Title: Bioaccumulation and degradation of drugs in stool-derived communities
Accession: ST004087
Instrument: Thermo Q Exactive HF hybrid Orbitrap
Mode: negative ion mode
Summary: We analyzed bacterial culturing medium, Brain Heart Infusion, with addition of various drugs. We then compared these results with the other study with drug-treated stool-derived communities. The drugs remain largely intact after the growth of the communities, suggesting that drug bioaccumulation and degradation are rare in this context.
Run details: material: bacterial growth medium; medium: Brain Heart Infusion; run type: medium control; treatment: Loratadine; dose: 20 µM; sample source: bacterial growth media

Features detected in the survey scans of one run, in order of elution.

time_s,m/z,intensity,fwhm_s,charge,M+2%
57,160.061,4.8e5,5,-,-
57,159.029,3.9e5,12,-,-
57,315.125,3.4e5,2,-,-
57,355.207,3.3e5,10,-,-
57,381.129,3.0e5,3,-,-
58,260.970,1.0e6,4,-,-
58,290.034,6.2e5,6,-,-
58,229.033,5.0e5,4,-,-
58,71.013,4.1e5,7,-,-
58,211.008,3.9e5,17,-,-
58,358.112,3.1e5,2,-,-
58,258.008,2.9e5,4,-,-
58,133.050,2.8e5,4,-,-
58,299.079,2.5e5,8,-,-
59,118.045,4.9e5,5,-,-
59,176.997,4.5e5,41,-,-
59,547.299,2.5e5,4,-,-
59,98.024,8.3e5,3,-,-
59,392.204,7.7e5,4,-,-
59,220.065,6.8e5,8,-,-
59,152.986,4.1e5,6,-,-
59,100.003,3.2e5,7,-,-
59,232.028,2.8e5,6,-,-
59,116.663,1.4e6,3,-,-
59,354.204,1.3e6,14,-,-
59,231.012,9.2e5,6,-,-
59,235.046,6.5e5,4,-,-
59,472.230,6.2e5,5,-,-
59,313.102,4.0e5,4,-,-
59,305.023,3.7e5,8,-,-
59,276.055,3.6e5,11,-,-
59,174.096,3.1e5,6,-,-
59,410.249,2.7e5,9,-,-
60,216.944,1.5e6,6,-,-
60,165.022,6.3e5,8,-,-
60,241.010,3.5e5,9,-,-
60,287.957,3.1e5,4,-,-
60,226.994,2.3e5,4,-,-
60,347.194,8.7e5,4,-,-
60,390.180,4.8e5,9,-,-
60,287.086,4.0e5,4,-,-
60,350.139,3.8e5,2,-,-
60,412.122,3.2e5,2,-,-
60,298.177,3.0e5,3,-,-
60,295.110,2.4e5,2,-,-
60,337.030,2.3e5,5,-,-
61,409.246,9.4e5,17,-,-
61,273.002,4.9e5,5,-,-
61,209.069,4.9e5,5,-,-
61,206.915,2.8e5,5,-,-
61,185.006,2.5e5,9,-,-
61,345.038,2.3e5,7,-,-
61,117.375,9.0e5,2,-,-
61,73.040,4.0e5,4,-,-
61,73.017,3.8e5,2,-,-
61,257.054,3.5e5,5,-,-
61,182.118,3.1e5,10,-,-
61,122.975,2.2e5,15,-,-
61,171.066,1.7e5,2,-,-
61,257.947,6.3e5,7,-,-
61,161.081,2.5e5,2,-,-
62,271.963,5.0e5,4,-,-
62,236.089,3.9e5,5,-,-
62,341.088,3.4e5,7,-,-
62,179.997,3.1e5,4,-,-
62,92.995,3.0e5,4,-,-
62,449.204,2.9e5,2,-,-
62,263.044,2.7e5,4,-,-
62,99.925,2.3e5,4,-,-
62,230.103,1.9e5,4,-,-
62,343.151,1.2e6,9,-,-
62,152.035,6.6e5,5,-,-
62,345.094,3.6e5,4,-,-
62,227.067,2.9e5,4,-,-
62,239.025,2.1e5,4,-,-
62,138.019,1.8e5,3,-,-
62,188.998,1.5e5,11,-,-
63,128.931,8.7e5,8,-,-
63,399.189,6.8e5,4,-,-
63,215.103,5.3e5,9,-,-
63,273.073,4.9e5,5,-,-
63,226.072,1.0e6,6,1,-
63,501.200,5.8e5,3,-,-
63,344.155,2.4e5,4,-,-
64,123.027,5.1e5,5,-,-
64,365.097,3.3e5,4,-,-
64,194.988,2.0e5,6,-,-
64,453.163,1.8e5,3,-,-
64,111.008,1.8e5,3,-,-
64,161.026,1.7e5,6,-,-
64,88.788,1.4e5,3,-,-
64,425.241,1.3e6,9,1,-
64,397.033,3.4e5,4,-,-
64,473.165,3.1e5,2,-,-
64,315.120,2.9e5,3,-,-
64,115.039,2.5e5,7,-,-
64,466.231,1.9e5,2,-,-
64,103.039,1.8e5,10,-,-
64,214.072,1.5e5,7,-,-
64,233.084,1.5e5,3,-,-
64,281.025,1.4e5,7,-,-
64,243.045,1.3e5,5,-,-
65,144.029,8.8e5,7,-,-
65,212.104,7.8e5,7,-,-
65,181.098,6.8e5,5,-,-
65,226.085,5.5e5,4,-,-
65,470.172,5.3e5,4,1,-
65,165.066,3.9e5,5,-,-
65,325.013,3.7e5,6,-,-
65,293.076,2.9e5,5,-,-
65,193.995,2.6e5,7,-,-
65,137.035,2.3e5,2,-,-
65,153.066,2.2e5,4,-,-
65,566.283,2.0e5,5,-,-
65,535.187,1.9e5,4,-,-
65,507.153,1.7e5,4,-,-
65,439.256,1.5e5,6,-,-
65,433.176,1.5e5,5,-,-
65,125.035,1.3e5,4,-,-
65,244.076,1.4e6,7,1,-
65,261.065,2.3e5,5,-,-
65,295.052,1.8e5,6,-,-
65,257.006,1.5e5,34,-,-
65,272.162,1.4e5,7,-,-
65,80.964,1.6e5,4,-,-
65,290.082,1.5e5,4,-,-
65,438.200,1.5e5,3,-,-
66,519.159,6.8e5,3,1,-
66,114.024,1.4e5,11,-,-
66,475.182,2.2e5,4,-,-
66,509.169,2.1e5,3,-,-
67,487.187,1.3e6,3,1,-
67,283.130,2.6e5,9,-,-
67,143.034,1.9e5,7,-,-
67,111.008,1.5e5,4,-,-
67,226.108,1.5e5,6,-,-
67,105.018,1.4e5,8,-,-
67,369.037,1.4e5,8,-,-
67,147.029,1.3e6,7,-,-
67,148.062,8.9e5,6,-,-
67,202.108,7.4e5,7,1,-
67,101.024,6.6e5,7,-,-
67,116.996,5.9e5,2,-,-
67,228.100,2.6e5,6,-,-
67,167.082,2.2e5,3,-,-
67,256.119,1.9e5,9,-,-
67,248.078,1.9e5,9,-,-
67,317.136,1.9e5,5,-,-
67,472.188,1.8e5,3,-,-
67,96.959,1.6e5,33,-,-
67,232.932,1.5e5,5,-,-
67,255.135,1.5e5,5,-,-
67,325.141,1.4e5,9,-,-
67,229.952,1.4e5,8,-,-
67,350.148,1.4e5,8,-,-
67,283.021,1.3e5,31,-,-
67,261.080,1.2e5,4,-,-
68,455.216,1.2e6,4,1,-
68,263.080,3.2e5,4,-,-
68,424.150,1.8e5,19,-,-
68,186.077,2.4e5,10,-,-
68,174.077,1.4e6,4,1,-
68,171.946,3.6e5,18,-,-
68,327.029,2.7e5,7,-,-
68,259.001,2.6e5,12,-,-
68,238.049,2.4e5,6,-,-
68,283.094,1.3e5,5,-,-
69,168.066,1.1e6,7,1,-
69,230.067,4.9e5,7,-,-
69,316.065,3.1e5,6,-,-
69,179.038,3.1e5,10,-,-
69,196.072,2.6e5,6,-,-
69,201.051,2.2e5,6,-,-
69,126.055,1.4e5,14,-,-
69,160.841,1.3e5,10,-,-
69,138.055,1.2e5,15,-,-
69,182.093,3.4e5,7,-,-
69,169.061,1.7e5,4,-,-
70,376.165,5.3e5,15,1,33
70,203.997,4.2e5,8,-,-
70,296.125,1.9e5,8,-,-
70,210.088,1.4e5,6,-,-
70,211.072,1.3e6,5,-,-
70,292.103,5.2e5,7,-,-
70,403.184,2.3e5,13,-,-
70,314.115,1.3e5,5,-,-
71,273.146,2.3e5,7,-,-
71,157.011,2.0e5,8,-,-
71,82.953,6.3e5,3,-,-
71,310.097,2.6e5,7,-,-
72,130.050,1.1e6,2,-,-
72,213.124,7.1e5,14,1,-
72,175.061,5.5e5,12,-,-
72,140.985,2.3e5,34,-,-
72,326.111,1.8e5,7,-,-
72,229.083,1.7e5,8,-,-
72,164.035,1.6e5,8,-,-
72,199.072,1.4e5,11,-,-
72,204.041,1.1e6,5,1,-
72,89.038,4.3e5,4,-,-
72,258.092,3.3e5,6,-,-
72,364.152,1.7e5,7,-,-
72,160.051,1.6e5,4,-,-
72,362.111,1.3e5,9,-,-
72,285.055,1.2e5,8,-,-
73,80.916,1.3e6,2,-,-
73,78.918,1.0e6,2,-,-
73,113.007,2.0e5,12,-,-
73,454.181,1.8e5,12,-,-
73,389.147,1.5e5,6,-,-
73,239.077,1.7e5,5,-,-
74,206.013,1.9e5,12,-,-
74,299.115,1.2e6,9,-,-
74,320.125,5.7e5,8,1,-
74,226.120,4.2e5,9,-,-
74,231.044,1.2e5,8,-,-
74,149.045,4.3e5,6,-,-
74,356.044,2.4e5,5,-,-
74,335.092,2.1e5,9,-,-
74,230.970,1.4e5,4,-,-
74,228.971,1.3e5,9,-,-
75,82.953,6.3e5,3,-,-
75,113.024,2.8e5,12,-,-
75,131.034,2.6e5,7,-,-
75,311.044,2.1e5,5,-,-
75,321.071,2.0e5,6,-,-
75,502.231,1.8e5,9,-,-
75,333.083,1.7e5,8,-,-
75,270.073,1.3e5,7,-,-
75,61.987,6.2e5,6,-,-
75,345.121,5.1e5,8,1,-
75,195.051,2.7e5,5,-,-
75,300.119,2.2e5,8,-,-
75,223.072,1.4e5,9,-,-
76,435.189,3.6e5,6,1,-
76,226.986,3.5e5,5,-,-
76,373.173,3.3e5,3,-,-
76,527.227,2.3e5,10,1,-
76,309.046,2.2e5,7,-,-
76,354.046,1.8e5,6,-,-
76,287.004,6.6e5,6,-,-
76,289.002,6.5e5,6,1,-
76,257.114,5.4e5,18,-,-
76,183.113,4.7e5,15,-,-
76,130.079,3.6e5,4,-,-
76,224.988,2.8e5,5,-,-
76,276.120,2.4e5,4,-,-
76,450.189,1.4e5,6,-,-
76,187.072,1.3e5,5,-,-
76,367.003,1.3e5,10,-,-
77,100.933,1.1e6,29,-,-
77,379.041,5.7e5,6,1,90
77,177.040,5.2e5,14,-,-
77,259.055,1.6e5,5,-,-
77,405.178,1.6e5,3,-,-
77,430.174,1.5e5,4,-,-
77,206.789,2.5e5,11,-,-
77,307.030,2.4e5,8,-,-
77,444.181,1.6e5,11,-,-
77,82.953,7.5e5,15,-,-
77,61.987,6.4e5,5,-,-
77,358.162,3.4e5,4,-,-
77,338.136,1.9e5,5,-,-
77,261.109,1.8e5,5,-,-
78,314.172,6.2e5,17,-,-
78,250.739,4.1e5,8,-,-
78,309.028,2.3e5,8,-,-
78,198.038,2.1e5,6,-,-
78,182.824,1.6e5,8,-,-
78,215.067,1.5e5,11,-,-
78,182.045,5.2e5,8,-,-
78,396.096,4.1e5,8,1,-
78,251.023,2.2e5,10,-,-
78,163.006,1.3e5,7,-,-
79,115.920,1.1e6,10,-,-
79,380.146,4.2e5,5,1,-
79,227.041,2.7e5,11,-,-
79,295.030,2.3e5,8,-,-
79,335.110,2.2e5,4,-,-
79,229.976,1.6e5,6,-,-
79,196.061,1.6e5,8,-,-
79,275.981,1.5e5,6,-,-
79,377.603,1.4e5,4,-,-
79,331.655,2.4e5,7,-,-
79,339.120,1.4e5,9,-,-
79,296.687,4.6e5,5,-,-
79,248.741,2.0e5,8,-,-
79,287.705,1.8e5,8,-,-
79,298.684,1.8e5,5,-,-
80,294.689,4.7e5,8,-,-
80,329.014,4.6e5,6,1,93
80,252.737,3.0e5,8,-,-
80,375.605,2.2e5,3,-,-
80,292.691,2.0e5,6,-,-
80,204.791,1.8e5,10,-,-
80,505.167,1.8e5,5,-,-
80,285.708,1.7e5,8,-,-
80,329.658,1.7e5,6,-,-
80,507.165,1.5e5,8,-,-
80,301.769,1.4e5,9,-,-
80,283.978,6.9e5,5,-,-
80,171.041,6.3e5,5,-,-
80,285.976,5.6e5,5,-,-
80,204.051,5.2e5,9,-,-
80,250.057,4.8e5,8,-,-
80,394.098,3.9e5,9,-,-
80,199.108,3.7e5,12,-,-
80,197.093,3.1e5,13,-,-
80,289.012,2.0e5,20,-,-
80,133.044,1.9e5,4,-,-
80,222.765,1.6e5,10,-,-
80,287.014,1.3e5,8,-,-
81,241.002,5.8e5,4,-,-
81,297.028,2.5e5,6,-,-
81,239.004,5.5e5,4,-,-
81,356.146,2.6e5,4,-,-
81,227.165,2.4e5,7,-,-
81,341.016,1.8e5,5,-,-
81,268.019,1.3e5,6,-,-
82,100.933,1.0e6,8,-,-
82,219.077,7.9e5,8,1,-
82,101.933,1.3e5,28,-,-
82,227.108,2.9e5,5,-,-
82,307.012,2.6e5,3,-,-
82,305.014,2.5e5,3,-,-
82,112.987,2.1e5,2,-,-
82,243.099,1.2e6,8,-,-
82,477.199,4.9e5,8,-,-
82,293.136,4.8e5,5,-,-
82,387.189,3.9e5,5,-,-
82,385.173,3.5e5,4,-,-
82,273.071,2.9e5,6,-,-
82,262.039,2.8e5,7,-,-
82,338.110,2.7e5,7,-,-
82,293.076,2.5e5,6,-,-
82,432.163,2.3e5,8,-,-
82,511.183,2.2e5,4,-,-
82,395.146,1.8e5,5,-,-
82,358.199,1.8e5,7,-,-
82,383.145,1.7e5,8,-,-
82,170.056,1.4e5,5,-,-
82,283.103,1.3e5,4,-,-
83,451.184,1.2e6,4,1,-
83,453.200,7.7e5,5,1,-
83,475.184,5.4e5,4,1,-
83,487.184,4.8e5,4,1,-
83,114.019,4.0e5,8,-,-
83,489.199,3.8e5,4,-,-
83,240.028,3.0e5,9,-,-
83,430.147,2.5e5,5,-,-
83,316.151,2.3e5,5,-,-
83,421.173,2.3e5,5,-,-
83,269.115,2.1e5,33,-,-
83,226.085,2.1e5,5,-,-
83,247.076,1.7e5,5,-,-
83,306.120,1.5e5,15,-,-
83,466.147,1.5e5,4,-,-
83,409.173,1.5e5,5,-,-
83,339.002,1.3e5,2,-,-
83,156.101,3.7e5,2,-,-
83,359.146,2.6e5,5,-,-
83,426.244,2.3e5,10,-,-
83,165.066,2.0e5,5,-,-
83,157.061,1.9e5,9,-,-
83,271.094,1.3e5,4,-,-
84,222.974,4.6e5,12,-,-
84,325.013,3.6e5,6,-,-
84,202.018,3.3e5,8,-,-
84,167.001,3.3e5,9,-,-
84,181.098,2.8e5,6,-,-
84,285.065,2.6e5,10,-,-
84,71.013,2.0e5,19,-,-
84,384.178,1.7e5,9,-,-
84,540.211,1.3e5,4,-,-
84,61.987,7.1e5,7,-,-
84,361.126,1.6e5,6,-,-
84,227.044,1.4e5,5,-,-
84,313.141,3.8e5,6,-,-
84,406.162,2.6e5,5,-,-
84,303.083,2.2e5,6,-,-
84,112.964,1.9e5,5,-,-
84,287.994,1.6e5,12,-,-
84,263.062,1.4e5,5,-,-
85,382.162,6.1e5,5,1,-
85,267.109,3.4e5,9,-,-
85,216.051,2.7e5,8,-,-
85,436.184,2.6e5,5,-,-
85,336.130,1.6e5,8,-,-
85,182.057,1.6e5,7,-,-
85,314.115,1.1e6,6,1,-
85,133.078,1.0e6,5,-,-
85,411.225,6.6e5,8,1,-
85,270.099,3.5e5,4,-,-
85,142.050,3.2e5,13,-,-
85,257.078,2.4e5,7,-,-
85,438.200,1.4e5,7,-,-
86,260.114,2.1e5,8,-,-
86,301.997,1.4e5,7,-,-
86,248.078,1.3e5,11,-,-
86,472.185,1.5e5,5,-,-
